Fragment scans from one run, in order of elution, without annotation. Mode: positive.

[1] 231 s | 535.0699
452.3605, int 1000

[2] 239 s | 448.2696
448.2699, int 1000
228.1597, int 190

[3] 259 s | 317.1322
151.0330, int 1000

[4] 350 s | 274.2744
274.2747, int 1000

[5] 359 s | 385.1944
151.0332, int 1000

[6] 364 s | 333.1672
209.1180, int 1000

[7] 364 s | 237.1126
209.1180, int 1000

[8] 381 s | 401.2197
401.2198, int 1000

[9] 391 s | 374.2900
328.2853, int 1000

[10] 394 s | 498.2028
354.1892, int 1000
467.2732, int 308
254.1369, int 196
186.1491, int 101
489.2558, int 69
276.1199, int 44
72.0805, int 43
242.1069, int 21
483.2386, int 20
270.1022, int 20
353.2061, int 18
156.0343, int 14
354.3619, int 14
354.1594, int 11

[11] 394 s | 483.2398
354.1892, int 1000
467.2732, int 308
254.1369, int 196
276.1199, int 44
242.1069, int 21
483.2386, int 20
270.1022, int 20
353.2061, int 18
156.0343, int 14
354.3619, int 14
354.1594, int 11
469.2786, int 10

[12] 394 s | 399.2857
354.1892, int 1000
254.1369, int 196
186.1491, int 101
276.1199, int 44
72.0805, int 43
353.2061, int 18
354.3619, int 14
354.1594, int 11

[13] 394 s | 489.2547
354.1892, int 1000
467.2732, int 308
254.1369, int 196
186.1491, int 101
489.2558, int 69
276.1199, int 44
72.0805, int 43
242.1069, int 21
483.2386, int 20
270.1022, int 20
353.2061, int 18
156.0343, int 14
354.3619, int 14
354.1594, int 11

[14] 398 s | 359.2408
359.2406, int 1000

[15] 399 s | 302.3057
268.2635, int 1000
302.3046, int 643

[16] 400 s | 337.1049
277.2533, int 1000

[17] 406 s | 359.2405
359.2406, int 1000
291.2696, int 747

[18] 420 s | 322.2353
98.9848, int 1000

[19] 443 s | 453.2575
151.0336, int 1000

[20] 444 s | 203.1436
155.0863, int 1000
170.1093, int 467

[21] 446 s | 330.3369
296.2954, int 1000
330.3378, int 185

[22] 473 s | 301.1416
301.1417, int 1000

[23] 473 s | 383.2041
217.0548, int 1000

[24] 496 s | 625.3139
609.3401, int 1000
625.3139, int 16
609.5667, int 15

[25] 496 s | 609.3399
609.3401, int 1000
177.1279, int 7

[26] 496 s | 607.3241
607.3239, int 1000
605.4234, int 65

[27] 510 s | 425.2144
425.2146, int 1000
365.1936, int 502

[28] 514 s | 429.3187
429.3185, int 1000
385.2925, int 417

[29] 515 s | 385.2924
385.2925, int 1000
341.2633, int 115

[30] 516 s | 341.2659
341.2633, int 1000

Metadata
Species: Bacillus
Instrument: Waters Vion IMS QTof
Extract: ethyl acetate
Strain: Bacillus phylogenetic group B1
Material: fermentation broth supernatant
Sample: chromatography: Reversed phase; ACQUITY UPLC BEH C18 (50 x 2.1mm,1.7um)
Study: Metabolomics and Molecular Networking-Guided Screening of Bacillus-Derived Bioactive Compounds Against a Highly Lethal Vibrio Species
Accession: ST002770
